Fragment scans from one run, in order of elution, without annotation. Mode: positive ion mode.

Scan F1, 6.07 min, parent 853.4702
|mass/charge|int|
|-----|-----|
|105.0727|0.03|
|133.0859|0.08|
|225.1237|0.03|
|226.1301|0.02|
|247.2058|0.05|
|248.2093|0.05|
|291.2303|0.07|
|313.2827|0.04|
|331.2782|0.03|
|359.2232|0.04|
|808.3936|0.05|
|832.4905|0.04|
|837.5632|0.03|
|849.5164|0.06|
|850.5231|0.13|
|851.4799|0.02|
|851.5138|0.05|
|853.4681|1.00|

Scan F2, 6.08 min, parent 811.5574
|mass/charge|int|
|-----|-----|
|147.0805|0.03|
|154.1207|0.04|
|247.2052|0.12|
|255.2319|0.04|
|291.2341|0.04|
|313.2724|0.05|
|515.3167|0.06|
|516.3120|0.03|
|583.1354|0.04|
|627.1627|0.03|
|706.0573|0.04|
|707.0713|0.03|
|737.0653|0.03|
|793.5247|0.04|
|809.0814|0.06|
|809.4433|1.00|
|809.5358|0.06|
|811.5586|0.15|

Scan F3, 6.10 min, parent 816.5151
|mass/charge|int|
|-----|-----|
|133.0910|0.07|
|154.1249|0.10|
|205.0772|0.08|
|313.2730|0.14|
|515.3119|0.09|
|559.3505|0.08|
|589.4767|0.14|
|709.0754|0.10|
|737.0557|0.07|
|812.5679|0.07|
|813.0784|0.14|
|813.5395|0.10|
|814.0615|0.08|
|816.5167|1.00|

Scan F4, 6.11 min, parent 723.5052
|mass/charge|int|
|-----|-----|
|121.0659|0.04|
|133.0889|0.05|
|155.0652|0.04|
|177.1295|0.04|
|207.1759|0.06|
|219.1270|0.03|
|247.2039|0.06|
|276.2296|0.04|
|291.2269|0.03|
|375.2050|0.04|
|385.1799|0.03|
|407.2413|0.04|
|424.2631|0.04|
|648.4381|0.04|
|705.4755|0.05|
|721.3928|1.00|
|721.5346|0.04|
|723.5073|0.09|

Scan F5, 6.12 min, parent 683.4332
|mass/charge|int|
|-----|-----|
|199.0967|0.08|
|205.0759|0.06|
|313.2753|0.09|
|341.2172|0.09|
|341.3050|0.06|
|342.3133|0.05|
|359.3104|0.07|
|437.3229|0.06|
|565.2152|0.04|
|628.2427|0.06|
|637.2072|0.06|
|679.4696|0.05|
|680.3770|0.05|
|680.4908|0.04|
|681.4578|0.06|
|683.4340|1.00|

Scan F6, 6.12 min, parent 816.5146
|mass/charge|int|
|-----|-----|
|133.0850|0.23|
|154.1241|0.24|
|177.1113|0.28|
|205.0820|0.29|
|313.2729|0.38|
|515.3237|0.14|
|635.3864|0.19|
|708.0699|0.12|
|709.0642|0.17|
|803.5726|0.13|
|813.0679|0.30|
|813.4641|0.14|
|814.0751|0.19|
|814.5495|0.17|
|816.5135|1.00|

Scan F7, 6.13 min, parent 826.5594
|mass/charge|int|
|-----|-----|
|133.1092|0.06|
|154.1240|0.12|
|239.1786|0.13|
|313.2674|0.14|
|496.2612|0.11|
|515.3316|0.08|
|770.4496|0.12|
|771.4553|0.09|
|823.3989|0.06|
|823.4568|0.13|
|824.4121|0.10|
|826.5553|1.00|

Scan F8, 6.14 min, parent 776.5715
|mass/charge|int|
|-----|-----|
|133.0863|0.37|
|154.1221|0.30|
|155.1253|0.08|
|177.1108|0.11|
|186.1477|0.10|
|188.0510|0.09|
|190.0513|0.16|
|294.1937|0.08|
|466.2377|0.11|
|497.2622|0.13|
|567.2894|0.08|
|591.3591|0.24|
|740.4224|0.13|
|741.4244|0.12|
|772.4792|0.35|
|773.4698|0.23|
|774.4604|0.16|
|776.5771|1.00|

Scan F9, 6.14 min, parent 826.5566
|mass/charge|int|
|-----|-----|
|154.1258|0.06|
|188.0531|0.10|
|211.1807|0.11|
|313.2766|0.11|
|391.1913|0.07|
|515.3196|0.12|
|593.2794|0.06|
|822.4590|0.10|
|822.6104|0.08|
|823.4533|0.10|
|824.4689|0.09|
|826.5602|1.00|

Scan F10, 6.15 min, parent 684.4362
|mass/charge|int|
|-----|-----|
|199.0946|0.12|
|200.1010|0.08|
|313.2719|0.20|
|341.3075|0.07|
|359.3156|0.09|
|484.2268|0.09|
|502.2216|0.08|
|520.2373|0.11|
|530.2347|0.11|
|549.2524|0.07|
|595.2156|0.07|
|609.2202|0.10|
|626.2222|0.07|
|628.2307|0.10|
|637.2128|0.10|
|669.2512|0.07|
|684.4364|1.00|

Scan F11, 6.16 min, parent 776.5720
|mass/charge|int|
|-----|-----|
|133.0856|0.36|
|154.1226|0.12|
|177.1116|0.13|
|186.1495|0.08|
|188.0503|0.09|
|189.0545|0.05|
|292.1892|0.04|
|293.1950|0.04|
|313.2756|0.04|
|497.2686|0.04|
|498.2606|0.04|
|591.3605|0.16|
|740.4297|0.07|
|741.4283|0.06|
|772.4612|0.13|
|773.4604|0.13|
|774.4514|0.06|
|776.5715|1.00|

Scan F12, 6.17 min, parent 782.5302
|mass/charge|int|
|-----|-----|
|133.0888|0.04|
|170.1163|0.04|
|188.0514|0.06|
|313.2756|0.10|
|496.2517|0.05|
|778.4072|0.06|
|779.4297|0.06|
|779.5815|0.06|
|782.5327|1.00|

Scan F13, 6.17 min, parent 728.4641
|mass/charge|int|
|-----|-----|
|177.1123|0.06|
|201.0654|0.07|
|227.1253|0.06|
|245.1432|0.05|
|313.2672|0.06|
|314.2812|0.05|
|385.1710|0.11|
|424.2574|0.06|
|426.2601|0.05|
|468.2482|0.05|
|547.3345|0.12|
|637.2730|0.06|
|641.3523|0.05|
|715.5255|0.08|
|725.4006|0.05|
|725.5109|0.05|
|726.4696|0.24|
|728.4650|1.00|

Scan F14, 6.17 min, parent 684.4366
|mass/charge|int|
|-----|-----|
|199.0982|0.06|
|313.2737|0.14|
|314.2755|0.05|
|341.2110|0.06|
|341.2978|0.07|
|458.2101|0.05|
|485.1995|0.06|
|530.2336|0.05|
|539.2864|0.05|
|597.3196|0.06|
|609.2147|0.07|
|628.2388|0.06|
|637.2151|0.07|
|641.2471|0.06|
|655.2204|0.05|
|669.2360|0.05|
|682.3915|0.06|
|684.4344|1.00|

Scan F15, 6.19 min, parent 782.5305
|mass/charge|int|
|-----|-----|
|186.1635|0.10|
|188.0506|0.13|
|205.0781|0.13|
|778.4197|0.09|
|778.5688|0.14|
|779.4227|0.19|
|780.4062|0.17|
|782.5309|1.00|

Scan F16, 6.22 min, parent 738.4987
|mass/charge|int|
|-----|-----|
|188.0528|0.05|
|253.1511|0.04|
|361.1937|0.06|
|385.1806|0.04|
|497.3604|0.06|
|498.3681|0.05|
|539.2949|0.05|
|548.3381|0.04|
|557.3795|0.16|
|619.3808|0.15|
|620.3851|0.04|
|674.4238|0.04|
|703.3646|0.04|
|734.5469|0.06|
|735.3763|0.07|
|735.5668|0.05|
|736.4225|0.31|
|738.5048|1.00|

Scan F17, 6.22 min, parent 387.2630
|mass/charge|int|
|-----|-----|
|123.0808|0.13|
|138.0889|0.12|
|154.1216|0.18|
|155.1203|0.08|
|183.1147|0.07|
|184.1329|0.11|
|186.0377|0.07|
|188.0525|1.00|
|189.0566|0.18|
|205.0772|0.20|
|280.1681|0.09|
|309.2191|0.07|
|369.7143|0.45|
|370.2191|0.21|
|370.7176|0.09|
|371.2211|0.16|
|374.1931|0.07|
|385.1747|0.16|

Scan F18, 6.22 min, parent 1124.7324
|mass/charge|int|
|-----|-----|
|100.1115|0.14|
|130.0863|0.16|
|197.1270|0.09|
|215.1384|0.07|
|310.2142|0.09|
|326.2072|0.13|
|387.2630|1.00|
|388.2666|0.31|
|441.3057|0.10|
|456.2885|0.07|
|474.2940|0.09|
|569.3645|0.09|
|700.4612|0.71|
|701.4658|0.28|
|702.4672|0.14|
|738.4733|0.17|
|799.5241|0.16|
|1124.7312|0.27|

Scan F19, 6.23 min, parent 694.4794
|mass/charge|int|
|-----|-----|
|170.1165|0.04|
|313.2696|0.03|
|451.3403|0.02|
|505.3174|0.03|
|690.5284|0.02|
|691.2369|0.02|
|691.5234|0.03|
|692.7314|0.03|
|694.4788|1.00|

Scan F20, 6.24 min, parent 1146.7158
|mass/charge|int|
|-----|-----|
|100.1115|0.02|
|130.0849|0.02|
|197.1309|0.01|
|310.2102|0.01|
|313.2714|0.01|
|326.2077|0.01|
|327.2101|0.02|
|328.2119|0.01|
|387.2635|0.08|
|388.2650|0.06|
|475.3042|0.02|
|569.3651|0.02|
|700.4616|0.06|
|701.4647|0.05|
|702.4722|0.01|
|1125.7407|0.03|
|1126.7509|0.01|
|1146.7163|1.00|

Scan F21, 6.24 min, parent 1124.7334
|mass/charge|int|
|-----|-----|
|100.1121|0.10|
|130.0863|0.28|
|197.1263|0.22|
|232.1700|0.11|
|260.1654|0.12|
|310.2099|0.18|
|326.2082|0.21|
|387.2637|1.00|
|388.2676|0.27|
|456.2806|0.13|
|474.2952|0.15|
|569.3710|0.11|
|700.4646|0.95|
|701.4647|0.44|
|738.4742|0.20|
|739.4766|0.11|
|799.5344|0.11|
|1124.7231|0.12|

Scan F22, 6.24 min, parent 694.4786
|mass/charge|int|
|-----|-----|
|105.0666|0.02|
|131.0871|0.01|
|149.0922|0.02|
|313.2718|0.03|
|323.1883|0.01|
|386.2583|0.02|
|505.3056|0.02|
|690.5200|0.03|
|691.5209|0.02|
|692.3165|0.03|
|692.5272|0.02|
|694.4780|1.00|

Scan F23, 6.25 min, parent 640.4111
|mass/charge|int|
|-----|-----|
|133.0872|0.22|
|156.0782|0.07|
|177.1108|0.07|
|271.1487|0.06|
|334.1759|0.05|
|361.2866|0.05|
|375.2055|0.05|
|459.2796|0.63|
|521.2330|0.05|
|553.2903|0.07|
|563.2294|0.06|
|591.2557|0.07|
|609.2607|0.05|
|623.2548|0.06|
|627.4633|0.08|
|637.2731|0.10|
|638.4263|0.06|
|640.4106|1.00|

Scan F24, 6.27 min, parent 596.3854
|mass/charge|int|
|-----|-----|
|101.0623|0.06|
|133.0867|0.09|
|155.0663|0.12|
|188.0509|0.13|
|199.0934|0.09|
|204.0708|0.06|
|243.1145|0.06|
|287.1443|0.06|
|298.2458|0.12|
|313.2710|0.14|
|371.2205|0.06|
|415.2530|0.61|
|457.7099|0.06|
|509.2736|0.09|
|596.3862|1.00|

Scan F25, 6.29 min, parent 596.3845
|mass/charge|int|
|-----|-----|
|133.0878|0.23|
|155.0734|0.05|
|177.1036|0.08|
|188.0551|0.07|
|200.1010|0.06|
|215.0921|0.05|
|221.1385|0.07|
|239.2314|0.08|
|243.1237|0.08|
|265.1646|0.07|
|287.1482|0.05|
|371.2238|0.07|
|415.2533|0.88|
|464.7127|0.05|
|509.2798|0.07|
|583.4429|0.11|
|594.3406|0.05|
|596.3849|1.00|

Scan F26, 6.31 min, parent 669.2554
|mass/charge|int|
|-----|-----|
|313.2726|0.11|
|503.3044|0.06|
|505.2163|0.05|
|511.2306|0.06|
|518.1910|0.05|
|533.2149|0.05|
|539.2292|0.08|
|553.2426|0.25|
|554.2487|0.12|
|555.2540|0.06|
|565.2499|0.06|
|567.2250|0.30|
|568.2286|0.07|
|582.2452|0.39|
|583.2504|0.12|
|584.2515|0.06|
|667.2360|0.05|
|669.2570|1.00|

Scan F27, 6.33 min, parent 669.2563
|mass/charge|int|
|-----|-----|
|495.2392|0.03|
|511.2357|0.04|
|523.2299|0.03|
|533.2177|0.04|
|537.2476|0.03|
|539.2286|0.06|
|540.2307|0.03|
|553.2442|0.21|
|554.2500|0.19|
|555.2502|0.05|
|565.2433|0.06|
|566.2472|0.03|
|567.2241|0.24|
|568.2272|0.07|
|582.2472|0.33|
|583.2491|0.12|
|584.2540|0.03|
|669.2550|1.00|

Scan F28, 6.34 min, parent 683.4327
|mass/charge|int|
|-----|-----|
|149.0901|0.05|
|188.0487|0.06|
|199.0939|0.10|
|313.2724|0.09|
|439.7567|0.06|
|598.2772|0.12|
|599.2882|0.10|
|679.4717|0.09|
|683.4333|1.00|

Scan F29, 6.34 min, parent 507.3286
|mass/charge|int|
|-----|-----|
|136.0750|0.07|
|185.1274|0.05|
|200.1040|0.05|
|239.2332|0.07|
|313.2733|0.13|
|331.2799|0.17|
|374.1880|0.08|
|381.1937|0.06|
|421.2240|0.05|
|507.3299|1.00|

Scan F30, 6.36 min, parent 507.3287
|mass/charge|int|
|-----|-----|
|127.0391|0.05|
|155.0686|0.06|
|155.0888|0.07|
|166.1261|0.04|
|239.2360|0.05|
|243.1137|0.07|
|331.2823|0.16|
|507.3292|1.00|

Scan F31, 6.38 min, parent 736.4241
|mass/charge|int|
|-----|-----|
|239.2340|0.06|
|361.1991|0.10|
|362.1976|0.10|
|364.2142|0.07|
|417.2559|0.08|
|497.3633|0.04|
|498.3629|0.05|
|548.3250|0.08|
|557.3805|0.14|
|558.3819|0.15|
|575.3867|0.07|
|619.3810|0.40|
|620.3835|0.06|
|674.4208|0.06|
|705.3578|0.04|
|732.5391|0.10|
|733.5388|0.09|
|736.4254|1.00|

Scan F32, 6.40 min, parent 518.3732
|mass/charge|int|
|-----|-----|
|130.0845|0.07|
|185.1325|0.09|
|188.0585|0.06|
|224.1151|0.05|
|243.1595|0.04|
|266.2524|0.06|
|274.2161|0.13|
|302.2186|0.04|
|313.2752|0.05|
|314.2107|0.06|
|339.2918|0.04|
|350.1888|0.04|
|515.3209|0.07|
|516.3222|0.06|
|518.3729|1.00|

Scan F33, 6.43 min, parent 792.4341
|mass/charge|int|
|-----|-----|
|185.0947|0.05|
|311.1500|0.07|
|313.2755|0.13|
|463.2239|0.07|
|539.2928|0.10|
|549.2908|0.06|
|564.4595|0.07|
|581.3115|0.16|
|582.3264|0.06|
|583.3155|0.09|
|729.3497|0.07|
|790.4420|0.06|
|792.4324|1.00|

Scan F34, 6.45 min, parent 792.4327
|mass/charge|int|
|-----|-----|
|139.1451|0.07|
|313.2735|0.14|
|539.2957|0.05|
|566.2917|0.09|
|581.3143|0.05|
|582.3193|0.07|
|733.1761|0.04|
|754.4183|0.04|
|789.4236|0.05|
|790.5921|0.06|
|792.4283|1.00|

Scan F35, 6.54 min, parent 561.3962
|mass/charge|int|
|-----|-----|
|133.0845|0.06|
|166.0892|0.05|
|170.1109|0.03|
|177.1101|0.05|
|188.0970|0.04|
|199.1264|0.04|
|221.1344|0.04|
|232.1297|0.06|
|254.1374|0.03|
|373.2290|0.03|
|461.2671|0.04|
|559.3107|0.05|
|561.3973|1.00|

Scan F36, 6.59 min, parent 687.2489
|mass/charge|int|
|-----|-----|
|133.0914|0.07|
|259.1654|0.10|
|535.2274|0.09|
|549.2478|0.49|
|550.2535|0.30|
|555.2022|0.09|
|598.2916|0.07|
|602.2319|0.16|
|608.2635|0.08|
|613.2119|0.08|
|628.2377|0.36|
|629.2416|0.25|
|630.2429|0.10|
|644.4406|0.10|
|645.4465|0.07|
|646.4521|0.07|
|685.2846|0.12|
|687.2479|1.00|

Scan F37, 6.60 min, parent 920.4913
|mass/charge|int|
|-----|-----|
|145.0679|0.06|
|147.0455|0.16|
|184.0739|0.10|
|188.0521|0.14|
|191.0781|0.06|
|225.1113|0.06|
|241.0876|0.08|
|313.2725|0.13|
|916.5433|0.20|
|917.5599|0.16|
|918.5437|0.10|
|920.4955|1.00|

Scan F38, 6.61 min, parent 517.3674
|mass/charge|int|
|-----|-----|
|121.0641|0.04|
|133.0844|0.13|
|155.0992|0.05|
|166.0883|0.08|
|177.1096|0.13|
|188.1043|0.09|
|210.1139|0.06|
|221.1389|0.09|
|232.1290|0.09|
|254.1412|0.08|
|265.1645|0.03|
|397.1983|0.03|
|406.2359|0.03|
|406.7443|0.04|
|414.7636|0.04|
|417.2347|0.14|
|417.7390|0.08|
|517.3704|1.00|

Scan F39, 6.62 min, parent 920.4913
|mass/charge|int|
|-----|-----|
|147.0500|0.21|
|170.1281|0.13|
|188.0535|0.18|
|239.0925|0.12|
|241.0947|0.21|
|282.1736|0.22|
|303.2082|0.22|
|539.2819|0.15|
|916.5381|0.28|
|917.5341|0.31|
|917.5834|0.16|
|918.4694|0.19|
|918.6752|0.16|
|920.5007|1.00|

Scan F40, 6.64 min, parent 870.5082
|mass/charge|int|
|-----|-----|
|103.0216|0.07|
|115.0758|0.11|
|133.0879|0.14|
|134.0879|0.06|
|145.0679|0.14|
|147.0467|0.59|
|148.0493|0.07|
|149.0440|0.07|
|159.0997|0.05|
|191.0721|0.17|
|221.0849|0.21|
|222.0841|0.07|
|235.1002|0.08|
|239.0938|0.36|
|240.0956|0.13|
|241.0934|0.07|
|673.3774|0.12|
|870.5073|1.00|

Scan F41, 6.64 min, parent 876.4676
|mass/charge|int|
|-----|-----|
|145.0659|0.04|
|147.0456|0.09|
|148.0556|0.05|
|159.1019|0.04|
|191.0697|0.04|
|193.0714|0.03|
|223.0825|0.03|
|240.0990|0.03|
|241.0960|0.03|
|265.1612|0.04|
|313.2704|0.06|
|321.1702|0.04|
|676.4428|0.03|
|872.5097|0.15|
|873.5165|0.08|
|874.4976|0.08|
|874.5480|0.04|
|876.4667|1.00|

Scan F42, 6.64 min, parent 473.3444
|mass/charge|int|
|-----|-----|
|133.0876|0.18|
|177.1090|0.17|
|188.0499|0.08|
|221.1389|0.11|
|233.0918|0.06|
|239.1566|0.05|
|243.1508|0.05|
|353.2166|0.06|
|373.2093|0.08|
|384.2256|0.05|
|471.2531|0.09|
|473.3441|1.00|

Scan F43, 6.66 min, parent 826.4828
|mass/charge|int|
|-----|-----|
|103.0217|0.06|
|133.0864|0.10|
|145.0675|0.13|
|147.0473|0.67|
|148.0494|0.06|
|189.0928|0.05|
|191.0725|0.20|
|192.0745|0.04|
|221.0822|0.15|
|222.0856|0.05|
|233.1204|0.06|
|235.0980|0.08|
|239.0962|0.22|
|240.0966|0.08|
|629.3572|0.20|
|630.3588|0.04|
|824.5732|0.06|
|826.4800|1.00|

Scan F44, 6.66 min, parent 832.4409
|mass/charge|int|
|-----|-----|
|137.0954|0.02|
|144.1392|0.02|
|147.0500|0.06|
|206.0905|0.02|
|223.0872|0.02|
|241.0947|0.03|
|253.1445|0.03|
|276.2291|0.05|
|313.2721|0.09|
|314.2770|0.04|
|495.3592|0.03|
|509.3813|0.03|
|510.4000|0.04|
|828.4883|0.09|
|829.4952|0.12|
|830.5244|0.02|
|830.5813|0.02|
|832.4421|1.00|

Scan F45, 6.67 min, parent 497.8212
|mass/charge|int|
|-----|-----|
|123.0781|0.19|
|133.0855|0.28|
|177.1133|0.39|
|188.0488|0.19|
|188.1044|0.19|
|210.1188|0.33|
|232.1288|0.28|
|254.1439|0.19|
|298.1703|0.17|
|299.2014|0.15|
|309.1999|0.17|
|395.2260|1.00|
|395.7296|0.86|
|396.2297|0.22|
|406.2467|0.18|
|495.3471|0.16|
|495.8578|0.15|
|497.8177|0.72|

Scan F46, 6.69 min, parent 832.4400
|mass/charge|int|
|-----|-----|
|133.0844|0.03|
|147.0453|0.05|
|161.0966|0.04|
|163.1101|0.02|
|205.0805|0.04|
|240.0953|0.02|
|241.0949|0.02|
|313.2736|0.04|
|492.3716|0.03|
|539.2861|0.02|
|559.3425|0.02|
|629.3515|0.03|
|828.4804|0.09|
|828.6185|0.03|
|829.4844|0.07|
|830.5186|0.04|
|830.6293|0.03|
|832.4413|1.00|

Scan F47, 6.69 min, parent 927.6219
|mass/charge|int|
|-----|-----|
|121.0644|0.03|
|133.0867|0.08|
|134.0893|0.05|
|137.0426|0.06|
|157.0995|0.04|
|177.1134|0.05|
|195.1276|0.03|
|313.2763|0.07|
|724.4371|0.05|
|803.8719|0.03|
|922.6687|0.13|
|923.6705|0.20|
|924.6697|0.16|
|925.6721|0.05|
|927.6213|1.00|

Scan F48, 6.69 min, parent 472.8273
|mass/charge|int|
|-----|-----|
|133.0854|0.43|
|144.0763|0.08|
|166.0906|0.10|
|177.1115|0.31|
|188.1002|0.16|
|210.1142|0.09|
|221.1392|0.09|
|254.1409|0.07|
|362.2230|0.27|
|362.7243|0.10|
|363.2283|0.07|
|370.7335|0.15|
|371.2341|0.11|
|371.7337|0.07|
|373.2120|1.00|
|373.7126|0.32|
|374.2159|0.15|
|472.8310|0.11|

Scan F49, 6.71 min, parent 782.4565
|mass/charge|int|
|-----|-----|
|103.0205|0.07|
|133.0847|0.10|
|145.0679|0.11|
|147.0472|0.70|
|148.0482|0.05|
|177.1129|0.05|
|188.0510|0.05|
|189.0948|0.05|
|191.0733|0.14|
|192.0757|0.05|
|221.0842|0.16|
|235.0966|0.06|
|239.0952|0.27|
|240.0958|0.06|
|279.1269|0.04|
|585.3285|0.13|
|586.3290|0.08|
|782.4567|1.00|

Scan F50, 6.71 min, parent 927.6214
|mass/charge|int|
|-----|-----|
|133.0854|0.07|
|154.1240|0.05|
|177.1122|0.04|
|313.2731|0.07|
|773.5641|0.02|
|922.6729|0.04|
|923.6682|0.17|
|924.5439|0.02|
|924.6749|0.10|
|925.5248|0.03|
|925.6750|0.07|
|927.6216|1.00|

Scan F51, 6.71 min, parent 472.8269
|mass/charge|int|
|-----|-----|
|133.0600|0.09|
|133.0860|0.26|
|166.0896|0.18|
|177.1111|0.16|
|188.1016|0.09|
|199.1208|0.08|
|210.1134|0.09|
|232.1289|0.12|
|254.1420|0.18|
|362.2207|0.50|
|362.7267|0.11|
|370.7340|0.12|
|371.2336|0.08|
|373.2124|1.00|
|373.7151|0.49|
|374.2166|0.08|
|391.3468|0.08|
|472.8236|0.16|

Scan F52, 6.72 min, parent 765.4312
|mass/charge|int|
|-----|-----|
|117.0914|0.10|
|133.0854|0.11|
|147.0458|0.73|
|148.0485|0.10|
|149.0466|0.10|
|191.0707|0.42|
|192.0760|0.10|
|206.1284|0.15|
|235.1003|0.28|
|239.0930|0.13|
|240.0888|0.11|
|279.1287|0.12|
|313.2714|0.09|
|543.2823|0.13|
|585.3273|1.00|
|586.3343|0.30|
|587.3240|0.15|
|763.5228|0.10|

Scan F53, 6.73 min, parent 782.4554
|mass/charge|int|
|-----|-----|
|103.0214|0.12|
|115.0746|0.06|
|133.0839|0.12|
|145.0677|0.15|
|147.0472|0.79|
|148.0474|0.06|
|189.0913|0.07|
|191.0730|0.32|
|221.0831|0.24|
|235.1008|0.07|
|239.0962|0.22|
|240.0968|0.07|
|323.1516|0.06|
|585.3306|0.19|
|586.3344|0.13|
|779.4335|0.06|
|780.4360|0.05|
|782.4565|1.00|

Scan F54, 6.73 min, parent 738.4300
|mass/charge|int|
|-----|-----|
|103.0208|0.05|
|133.0867|0.08|
|145.0674|0.11|
|147.0470|0.61|
|148.0499|0.04|
|161.0971|0.04|
|189.0933|0.05|
|191.0730|0.14|
|221.0838|0.12|
|235.1014|0.06|
|239.0954|0.15|
|241.0959|0.04|
|313.2718|0.06|
|541.3034|0.21|
|542.3079|0.10|
|543.3012|0.06|
|736.5200|0.04|
|738.4291|1.00|

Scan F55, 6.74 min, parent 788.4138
|mass/charge|int|
|-----|-----|
|145.0693|0.03|
|147.0480|0.03|
|148.0511|0.04|
|192.0773|0.03|
|203.0224|0.02|
|209.1310|0.03|
|276.2327|0.04|
|313.2709|0.08|
|347.1375|0.02|
|588.3293|0.04|
|753.4343|0.03|
|784.4543|0.08|
|785.4863|0.07|
|786.4790|0.05|
|788.4113|1.00|

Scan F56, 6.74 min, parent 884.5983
|mass/charge|int|
|-----|-----|
|220.1237|0.02|
|231.1021|0.04|
|313.2755|0.03|
|539.2880|0.04|
|642.4329|0.03|
|681.4122|0.03|
|865.4211|0.02|
|869.4780|0.02|
|880.6493|0.18|
|881.6492|0.07|
|882.6567|0.03|
|884.5974|1.00|

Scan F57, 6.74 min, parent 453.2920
|mass/charge|int|
|-----|-----|
|105.0727|0.06|
|133.0865|0.16|
|144.0753|0.04|
|166.0921|0.16|
|177.1111|0.10|
|188.0506|0.04|
|188.1028|0.12|
|199.1178|0.04|
|210.1149|0.08|
|232.1241|0.11|
|329.1830|0.09|
|333.1947|0.07|
|351.1982|0.52|
|351.7015|0.26|
|352.1966|0.11|
|424.2446|0.04|
|437.2400|0.06|
|453.2932|1.00|

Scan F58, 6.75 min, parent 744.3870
|mass/charge|int|
|-----|-----|
|147.0452|0.04|
|148.0490|0.01|
|191.0755|0.01|
|193.0689|0.01|
|205.0871|0.01|
|239.0914|0.01|
|313.2739|0.01|
|517.3517|0.02|
|541.3106|0.01|
|542.3086|0.01|
|543.3058|0.01|
|740.4308|0.09|
|741.4334|0.04|
|742.1902|0.01|
|742.4283|0.03|
|744.3873|1.00|

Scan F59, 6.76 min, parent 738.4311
|mass/charge|int|
|-----|-----|
|103.0195|0.09|
|133.0852|0.06|
|145.0678|0.15|
|147.0473|0.68|
|148.0482|0.10|
|177.1132|0.03|
|189.0940|0.09|
|191.0730|0.16|
|221.0839|0.16|
|222.0829|0.05|
|235.0994|0.05|
|239.0940|0.32|
|240.0954|0.04|
|279.1238|0.04|
|541.3033|0.31|
|542.3057|0.09|
|543.3011|0.04|
|738.4298|1.00|

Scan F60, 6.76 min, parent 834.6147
|mass/charge|int|
|-----|-----|
|117.0928|0.03|
|133.0854|0.28|
|134.0905|0.02|
|175.0997|0.02|
|177.1110|0.12|
|221.1329|0.04|
|309.1896|0.02|
|313.2707|0.04|
|355.2294|0.01|
|399.1737|0.01|
|441.2628|0.01|
|635.3863|0.14|
|636.3896|0.03|
|790.3884|0.01|
|817.5858|0.05|
|831.4345|0.11|
|832.4426|0.06|
|834.6140|1.00|

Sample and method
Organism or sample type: Cyanobacteria
Mass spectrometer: maXis
Study: Cyanobacteria Plate 32 33 34
Keywords: cyanobacterial extracts
Accession: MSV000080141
